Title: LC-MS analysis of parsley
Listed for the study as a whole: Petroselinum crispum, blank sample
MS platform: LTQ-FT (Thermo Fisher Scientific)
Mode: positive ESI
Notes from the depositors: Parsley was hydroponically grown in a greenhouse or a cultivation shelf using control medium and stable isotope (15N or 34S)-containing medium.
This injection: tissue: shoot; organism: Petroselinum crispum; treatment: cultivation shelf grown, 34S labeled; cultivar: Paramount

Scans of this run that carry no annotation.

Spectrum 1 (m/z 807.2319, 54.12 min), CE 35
271.092,84.28
433.147,7.56
475.250,3.04
501.251,3.03
519.175,100.00
559.268,7.41

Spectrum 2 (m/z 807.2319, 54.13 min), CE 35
271.069,76.95
433.108,7.77
475.143,3.05
519.177,100.00
520.231,6.93
559.231,7.57

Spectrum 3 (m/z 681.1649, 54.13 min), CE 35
286.168,10.28
301.117,100.00
433.275,3.08
463.216,6.06
505.280,3.01
549.166,55.22
595.069,6.77
662.353,5.05

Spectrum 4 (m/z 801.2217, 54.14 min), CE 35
286.110,8.78
301.110,100.00
783.407,6.51

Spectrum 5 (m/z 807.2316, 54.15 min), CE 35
271.094,96.68
433.156,7.96
519.166,100.00
559.361,9.16

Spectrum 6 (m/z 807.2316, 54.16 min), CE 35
271.088,79.88
272.106,6.10
433.144,6.59
475.232,3.13
519.150,100.00
520.306,9.96
559.258,9.60

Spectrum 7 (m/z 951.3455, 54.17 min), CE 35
271.176,21.13
433.120,8.28
515.687,6.21
519.154,58.69
550.214,6.51
609.576,9.75
667.407,12.04
681.368,8.56
685.559,9.24
803.384,6.73
867.016,9.79
911.553,6.37
919.284,13.90
933.337,100.00

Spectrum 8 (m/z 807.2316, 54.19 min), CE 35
271.055,94.38
433.111,6.47
519.143,100.00
559.219,13.46
789.247,3.26

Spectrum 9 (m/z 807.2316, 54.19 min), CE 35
271.077,88.67
272.063,6.14
433.162,6.97
519.151,100.00
520.216,10.24
559.236,11.40
789.237,3.35

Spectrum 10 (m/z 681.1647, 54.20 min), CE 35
286.191,10.73
301.119,100.00
463.191,5.16
505.261,3.35
549.219,44.12
595.253,6.17
662.394,5.81

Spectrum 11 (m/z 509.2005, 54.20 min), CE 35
270.970,14.94
288.813,9.86
351.386,11.01
389.010,12.00
391.918,8.65
463.386,18.20
465.356,43.73
472.369,10.63
473.284,12.02
481.457,14.51
487.242,14.58
490.474,22.67
491.444,100.00
500.130,53.52

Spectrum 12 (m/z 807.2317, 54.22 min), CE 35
271.082,100.00
433.212,6.30
501.203,3.07
519.158,90.19
559.227,12.89

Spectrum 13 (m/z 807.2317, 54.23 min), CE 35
271.079,92.97
272.184,6.84
433.113,5.20
519.157,100.00
520.187,8.67
541.308,3.25
559.217,17.87

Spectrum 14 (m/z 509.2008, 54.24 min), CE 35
308.831,19.18
316.665,13.33
345.226,13.15
365.196,17.30
369.337,18.08
421.295,17.57
426.997,12.92
441.233,20.32
463.362,16.65
465.318,13.72
471.272,15.53
481.310,15.56
490.485,32.64
491.315,100.00

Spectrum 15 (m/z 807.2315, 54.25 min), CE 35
271.076,100.00
433.203,4.09
519.162,93.07
559.246,15.32
789.162,3.47

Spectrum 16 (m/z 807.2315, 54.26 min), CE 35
271.082,100.00
272.156,6.02
433.206,3.80
519.137,96.09
520.172,11.11
559.251,18.16
789.224,3.70

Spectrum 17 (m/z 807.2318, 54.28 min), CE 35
271.066,100.00
313.179,3.16
519.146,82.86
559.283,18.70

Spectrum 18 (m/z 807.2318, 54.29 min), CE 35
271.080,100.00
433.231,3.14
519.139,98.00
520.158,3.03
559.285,20.67

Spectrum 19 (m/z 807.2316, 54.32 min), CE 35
271.090,100.00
313.162,3.14
519.114,84.03
541.332,3.36
559.336,18.81

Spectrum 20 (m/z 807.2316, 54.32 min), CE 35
271.067,100.00
272.085,4.85
519.141,99.66
520.154,10.38
559.278,19.70
789.285,3.16

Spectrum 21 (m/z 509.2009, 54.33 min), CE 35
345.263,16.56
371.364,15.43
419.471,18.48
425.017,20.68
434.440,15.42
436.781,16.32
453.508,20.54
462.388,17.83
464.452,15.41
465.354,25.61
473.362,29.05
490.370,40.41
491.302,100.00
499.850,31.57

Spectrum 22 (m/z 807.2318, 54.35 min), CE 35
271.068,100.00
313.187,3.14
519.172,71.29
559.252,16.30

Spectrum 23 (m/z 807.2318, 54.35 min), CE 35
271.091,100.00
272.204,3.96
519.128,87.60
520.212,6.13
559.264,18.88

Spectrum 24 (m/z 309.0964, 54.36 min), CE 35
137.098,4.19
146.970,100.00
165.086,13.59
291.132,18.71

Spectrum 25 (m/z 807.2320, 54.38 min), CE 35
271.080,100.00
519.115,76.81
559.276,14.09

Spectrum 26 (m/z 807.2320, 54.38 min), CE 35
271.112,100.00
272.085,4.47
519.109,96.00
520.226,9.04
541.310,3.61
559.265,24.74

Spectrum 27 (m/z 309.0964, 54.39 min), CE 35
146.975,100.00
165.061,10.10
291.050,17.85

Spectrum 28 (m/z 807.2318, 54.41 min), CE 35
271.071,100.00
367.247,3.12
519.148,80.66
559.356,14.92

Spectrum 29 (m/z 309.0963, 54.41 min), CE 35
146.981,100.00
165.047,11.39
291.080,21.59

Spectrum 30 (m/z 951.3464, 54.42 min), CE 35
270.964,19.73
519.310,80.37
533.402,4.58
561.166,7.44
642.553,6.49
664.254,6.83
685.684,10.65
703.434,4.67
788.574,6.78
907.541,7.56
914.173,6.32
919.528,4.85
925.287,8.89
933.168,100.00

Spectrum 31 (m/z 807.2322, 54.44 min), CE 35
271.092,100.00
433.191,3.35
519.090,81.79
541.257,3.45
559.320,18.62

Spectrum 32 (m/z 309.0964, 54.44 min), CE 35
146.950,100.00
164.975,6.52
291.052,21.33

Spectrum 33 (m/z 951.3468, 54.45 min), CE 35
271.089,25.59
313.232,4.77
415.053,5.15
429.209,7.20
433.169,9.01
519.150,57.08
520.197,6.22
685.530,12.96
818.270,5.37
907.348,5.60
915.734,6.64
918.400,6.38
932.181,22.64
933.288,100.00

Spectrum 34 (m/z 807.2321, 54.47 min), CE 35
271.102,100.00
519.137,77.10
559.234,16.87
789.369,3.54

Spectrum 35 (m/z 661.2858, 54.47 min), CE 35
512.848,17.68
517.133,85.35
538.321,92.77
539.378,34.28
581.449,25.95
601.334,16.97
601.975,27.47
611.115,16.61
612.744,26.00
615.113,17.74
624.853,18.69
629.089,33.18
632.419,19.90
643.223,100.00

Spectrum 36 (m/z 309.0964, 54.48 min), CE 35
146.956,100.00
165.048,5.69
291.129,21.44

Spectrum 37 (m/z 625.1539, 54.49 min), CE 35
176.998,30.32
287.177,100.00
321.169,3.13
329.191,36.87
339.147,91.06
365.229,3.62
395.195,14.26
413.173,3.05
487.248,4.14
607.213,22.58

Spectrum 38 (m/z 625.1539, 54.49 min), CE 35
177.087,25.76
287.091,100.00
321.084,3.32
329.168,38.28
339.060,93.65
395.215,12.22
413.149,4.00
589.221,3.04
607.175,22.20
608.267,6.05

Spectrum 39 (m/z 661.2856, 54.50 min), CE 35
283.982,14.27
442.275,11.74
494.385,15.27
506.447,14.44
538.176,100.00
601.508,11.93
611.197,17.86
616.160,13.42
617.344,23.94
625.548,14.47
629.325,34.11
633.128,17.41
642.492,23.41
643.342,77.59

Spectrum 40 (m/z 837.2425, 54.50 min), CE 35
258.151,7.03
286.093,11.31
301.115,100.00
463.153,12.29
505.252,3.02
549.151,100.00
589.255,8.59

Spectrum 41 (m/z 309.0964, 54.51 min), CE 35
146.945,100.00
165.045,5.40
291.041,23.72

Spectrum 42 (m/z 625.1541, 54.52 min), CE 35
177.033,29.57
287.056,100.00
329.192,37.65
339.113,87.40
395.192,13.92
413.273,3.05
431.121,3.05
607.067,24.04

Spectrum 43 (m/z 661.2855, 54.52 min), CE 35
389.455,6.76
490.327,6.73
496.094,8.15
506.290,26.37
508.564,9.58
517.103,15.91
538.284,100.00
582.562,6.68
587.397,8.82
611.206,22.00
617.376,9.46
628.503,6.53
629.386,51.51
643.275,77.69

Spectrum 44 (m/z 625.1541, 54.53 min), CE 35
177.009,29.88
287.079,100.00
329.100,40.28
330.232,3.68
339.084,97.85
395.144,12.82
413.144,3.16
431.201,3.72
571.256,3.74
589.140,3.28
607.143,21.12
608.269,5.40

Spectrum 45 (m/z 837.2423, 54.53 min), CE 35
257.934,6.30
286.124,11.17
301.106,100.00
463.150,11.71
505.282,4.14
531.195,3.18
549.231,94.24
589.352,7.04
819.218,3.87

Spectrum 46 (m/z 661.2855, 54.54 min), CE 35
507.157,13.87
512.020,11.80
538.129,75.54
539.142,100.00
574.355,13.37
584.809,24.15
600.666,15.80
612.207,11.39
617.746,13.87
629.062,17.13
630.262,29.20
643.325,49.66
644.235,81.84
652.758,12.93

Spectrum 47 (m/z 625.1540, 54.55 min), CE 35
177.032,31.13
287.085,100.00
321.089,5.67
329.062,33.59
339.093,91.89
353.180,4.41
395.178,13.68
413.131,3.41
431.259,3.31
505.249,3.95
607.076,25.85

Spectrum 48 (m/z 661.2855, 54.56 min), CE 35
237.166,5.52
341.289,6.51
466.328,6.84
499.092,5.37
506.569,9.97
520.182,8.91
538.262,100.00
611.569,7.29
617.461,12.79
629.276,51.37
633.352,11.40
642.804,37.08
643.500,69.04
652.440,6.06

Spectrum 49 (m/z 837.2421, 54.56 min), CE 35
258.072,6.19
286.164,11.28
301.120,100.00
463.134,10.60
505.167,3.68
549.171,99.22
589.277,8.79
751.149,3.25
819.153,4.18

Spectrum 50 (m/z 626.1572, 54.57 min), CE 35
176.976,32.08
287.116,100.00
288.192,3.68
317.161,3.13
321.253,5.05
329.191,39.79
330.079,3.86
339.060,86.28
395.237,12.52
413.231,3.98
431.261,3.66
589.289,3.23
607.167,29.59
608.212,8.20

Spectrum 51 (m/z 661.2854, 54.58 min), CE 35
506.300,11.95
538.181,100.00
611.233,6.93
628.652,3.98
629.384,6.51
642.578,5.23
643.397,19.91

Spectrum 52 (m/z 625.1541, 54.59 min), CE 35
176.986,27.86
287.172,100.00
309.116,3.11
317.125,6.05
321.212,4.71
329.161,36.99
339.052,96.09
395.229,12.38
487.185,3.10
606.546,4.29
607.248,25.07

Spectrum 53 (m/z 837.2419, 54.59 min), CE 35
258.178,6.83
286.173,14.56
301.091,100.00
463.082,11.19
505.177,4.69
549.189,98.78
589.281,7.45
819.316,3.63

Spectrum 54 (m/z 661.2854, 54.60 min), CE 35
357.362,6.16
506.444,9.17
507.442,6.65
508.995,8.15
518.180,6.69
538.138,54.88
539.210,100.00
611.213,26.20
612.320,22.36
629.220,29.74
630.305,37.72
643.542,58.84
644.546,35.94
645.229,7.86

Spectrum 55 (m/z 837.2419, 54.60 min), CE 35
258.098,5.06
286.216,9.77
301.126,88.87
302.113,9.67
463.137,10.28
505.130,3.75
549.173,100.00
550.164,13.31
589.280,7.50
751.226,3.22
819.251,4.12

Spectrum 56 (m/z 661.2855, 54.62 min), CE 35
506.327,10.87
538.185,100.00
611.337,10.41
628.570,3.99
629.283,11.38
643.222,35.03

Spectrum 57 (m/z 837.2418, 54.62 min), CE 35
258.131,4.84
286.111,10.58
301.104,100.00
463.189,10.81
505.108,3.59
549.241,95.70
589.272,9.05
751.269,3.80

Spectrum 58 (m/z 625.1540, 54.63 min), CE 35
177.003,34.52
287.076,100.00
309.114,8.94
317.176,13.32
321.225,5.94
329.120,42.38
339.020,94.73
359.270,3.82
395.143,14.78
413.254,3.45
425.159,4.81
431.253,3.80
606.258,3.89
607.180,31.96

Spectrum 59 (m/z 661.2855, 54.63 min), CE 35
472.447,10.96
506.285,11.46
538.269,54.83
539.297,100.00
584.617,12.10
611.346,22.94
612.399,22.18
618.414,10.58
629.354,29.25
630.303,55.32
643.340,17.82
644.361,94.82
646.166,16.36
653.938,10.70

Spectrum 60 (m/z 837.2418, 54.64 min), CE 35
258.185,5.21
286.062,10.96
301.117,92.14
302.222,7.24
463.075,9.67
505.158,4.11
549.153,100.00
550.240,13.22
589.239,7.45
751.173,3.31
819.280,3.59

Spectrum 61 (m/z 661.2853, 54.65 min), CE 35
506.182,12.85
538.216,100.00
611.351,10.72
628.680,7.28
629.408,22.95
633.786,6.65
642.720,9.99
643.357,44.36

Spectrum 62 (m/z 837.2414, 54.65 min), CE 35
258.110,5.65
286.188,11.44
301.114,100.00
463.068,10.14
505.114,4.18
549.169,97.36
589.259,7.95
751.151,3.41
819.384,3.18

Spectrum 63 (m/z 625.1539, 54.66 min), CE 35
176.975,33.15
287.190,100.00
309.212,13.13
317.145,23.49
321.107,7.46
329.205,24.28
339.082,82.13
353.162,3.32
359.189,8.94
395.249,10.27
581.401,4.37
589.315,4.32
606.514,11.35
607.172,27.83

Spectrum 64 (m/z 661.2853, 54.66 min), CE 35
347.143,8.98
481.146,8.15
507.274,15.49
538.272,71.34
539.315,55.22
569.098,7.54
573.534,11.45
611.286,31.54
612.367,23.89
618.488,12.31
629.221,38.57
630.305,91.36
643.162,25.32
644.263,100.00

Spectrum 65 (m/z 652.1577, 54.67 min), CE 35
271.070,100.00
272.136,12.57
433.133,4.83
519.136,58.35
520.283,13.76
565.128,5.46

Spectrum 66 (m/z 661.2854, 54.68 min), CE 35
490.280,5.16
506.296,11.04
508.200,9.33
538.287,100.00
599.807,4.56
611.217,20.96
615.233,4.24
617.459,11.14
625.237,5.87
628.113,8.09
629.291,62.35
642.854,32.45
643.488,51.17
644.508,4.91

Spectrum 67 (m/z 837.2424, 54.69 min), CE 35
258.228,3.85
286.167,11.03
301.129,95.61
463.133,11.13
505.271,4.87
531.239,3.58
549.166,100.00
589.271,8.08

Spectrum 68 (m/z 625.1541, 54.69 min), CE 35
176.997,25.76
287.099,100.00
309.078,12.16
317.069,27.03
329.136,36.65
339.157,76.81
359.172,6.43
383.252,5.67
395.267,12.26
487.315,5.10
581.368,6.86
589.228,4.48
606.505,15.32
607.266,28.17

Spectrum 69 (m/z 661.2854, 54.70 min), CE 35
375.384,11.11
525.095,10.92
538.098,49.58
539.132,55.86
542.555,11.50
571.742,11.80
611.342,14.50
612.252,39.82
626.099,9.67
628.547,14.64
629.405,58.01
630.382,100.00
643.266,48.63
644.492,62.06

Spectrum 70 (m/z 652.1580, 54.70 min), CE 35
271.065,100.00
272.136,15.52
433.093,4.91
475.185,3.42
519.132,68.07
520.203,15.03
565.106,6.60

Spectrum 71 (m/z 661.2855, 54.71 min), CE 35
287.202,7.32
304.955,6.87
383.278,5.15
432.727,6.96
506.318,12.94
520.211,3.72
534.112,4.19
538.193,94.09
611.309,33.42
617.352,9.61
618.056,3.86
629.281,100.00
642.271,6.42
643.293,53.03

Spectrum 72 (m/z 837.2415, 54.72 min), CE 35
258.028,5.65
286.194,10.83
301.114,100.00
463.191,10.19
505.253,4.88
549.239,91.85
589.395,11.06
819.384,4.92

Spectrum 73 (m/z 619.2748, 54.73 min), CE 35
196.172,7.52
228.173,18.65
242.127,11.83
255.148,8.71
256.136,9.31
258.180,15.11
273.249,63.57
299.212,24.44
303.182,10.34
315.244,32.84
317.213,37.21
471.328,15.34
583.362,30.88
601.236,100.00

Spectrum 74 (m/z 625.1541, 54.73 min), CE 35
177.096,38.26
287.195,100.00
309.202,11.13
317.153,31.32
321.004,5.58
329.163,32.59
339.245,55.71
359.304,10.16
395.200,11.58
425.379,4.63
487.124,5.62
581.378,12.44
606.331,18.49
607.314,41.92

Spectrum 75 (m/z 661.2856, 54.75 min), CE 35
374.195,3.18
522.411,6.46
524.140,7.13
537.590,3.22
538.321,39.94
599.151,4.19
611.245,17.32
617.414,11.70
625.361,4.24
628.450,4.97
629.386,100.00
637.070,5.35
642.774,5.12
643.409,37.72

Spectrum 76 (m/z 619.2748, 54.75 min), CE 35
196.150,9.18
228.171,20.65
242.192,11.98
256.146,10.02
258.096,18.80
273.238,69.63
299.183,30.49
303.255,10.71
315.171,37.18
317.120,39.67
471.307,20.35
583.377,35.64
600.506,12.29
601.357,100.00

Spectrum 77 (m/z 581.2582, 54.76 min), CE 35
243.073,33.52
332.922,13.57
400.692,15.27
401.483,24.55
405.013,100.00
434.392,24.11
526.827,13.42
534.856,15.94
536.334,17.41
537.327,18.43
545.602,14.51
553.458,14.62
562.579,43.51
563.377,78.61

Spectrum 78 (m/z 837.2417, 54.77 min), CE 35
258.076,4.39
286.196,9.95
301.128,100.00
463.109,7.20
505.216,4.17
531.230,3.49
549.150,81.79
589.341,6.07
804.646,3.23
819.350,7.95

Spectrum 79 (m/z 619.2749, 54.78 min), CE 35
228.158,18.58
242.119,14.56
255.160,11.84
256.162,9.34
258.258,14.88
273.216,69.68
281.218,8.73
299.127,23.49
303.197,12.37
315.173,30.10
317.255,40.01
471.303,19.34
583.311,32.86
601.203,100.00

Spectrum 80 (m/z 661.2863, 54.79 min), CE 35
395.313,3.08
434.755,4.05
490.675,3.17
522.380,4.67
524.338,11.13
537.663,8.47
538.300,32.50
566.322,3.74
611.385,12.96
617.307,11.66
625.230,9.73
629.337,100.00
636.901,3.23
643.273,43.36

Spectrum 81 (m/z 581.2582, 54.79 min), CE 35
243.026,42.90
275.240,19.41
404.965,100.00
434.329,26.34
437.422,23.28
509.250,18.35
515.242,20.31
535.303,27.12
536.405,23.19
537.423,60.50
545.158,25.10
553.381,18.54
562.330,48.83
563.242,63.48

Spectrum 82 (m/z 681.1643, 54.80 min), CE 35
286.068,9.18
301.082,100.00
463.188,4.73
549.144,53.52
595.166,5.63

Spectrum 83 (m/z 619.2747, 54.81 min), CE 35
211.130,9.23
228.183,24.82
242.189,13.39
255.175,10.97
258.250,18.70
273.263,70.85
299.266,28.78
303.209,13.96
315.280,41.55
317.148,43.55
471.374,23.45
583.491,35.96
600.618,14.14
601.310,100.00

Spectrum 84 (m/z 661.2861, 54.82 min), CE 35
453.219,3.95
522.130,4.03
524.391,4.14
535.699,4.08
538.204,19.20
611.437,9.53
617.451,7.71
625.170,3.29
628.761,26.07
629.413,100.00
642.511,7.30
643.280,42.92

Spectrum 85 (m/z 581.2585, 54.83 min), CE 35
243.187,40.70
372.703,19.45
373.360,19.89
404.367,14.65
405.175,56.45
417.335,23.34
428.041,19.18
434.283,50.00
435.364,22.44
495.238,23.34
515.538,17.60
537.279,100.00
562.432,46.34
563.364,77.10

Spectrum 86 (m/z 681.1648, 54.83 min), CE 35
258.146,3.63
286.140,8.88
301.081,100.00
463.167,5.11
505.252,4.84
549.227,53.96
595.122,7.61
662.422,3.33

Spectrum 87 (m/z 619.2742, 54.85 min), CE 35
228.204,16.66
242.152,14.18
255.120,10.60
256.145,10.19
258.133,16.91
273.167,70.07
299.182,23.24
303.232,18.68
315.257,32.67
317.240,40.67
471.331,21.55
583.360,36.01
600.568,12.20
601.323,100.00

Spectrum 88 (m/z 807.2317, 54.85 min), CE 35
253.068,5.46
271.071,100.00
289.191,22.00
433.118,7.17
519.160,83.50
559.300,16.77
788.315,3.31
789.414,4.53

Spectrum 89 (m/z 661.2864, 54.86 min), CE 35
476.254,3.70
492.358,6.18
506.260,4.53
522.340,5.33
524.403,3.85
538.224,18.35
583.415,3.31
611.386,7.07
617.307,3.60
628.842,9.64
629.460,100.00
642.763,6.40
643.389,18.46

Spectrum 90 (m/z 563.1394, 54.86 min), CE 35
315.141,100.00
477.114,26.86
519.151,7.37
545.281,4.09

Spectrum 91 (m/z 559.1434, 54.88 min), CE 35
271.251,29.66
293.210,19.57
311.111,59.03
347.129,25.90
434.282,25.61
473.181,22.84
477.462,21.85
487.253,30.76
514.370,22.97
515.350,60.01
523.301,42.43
530.366,23.83
540.582,99.61
541.486,100.00
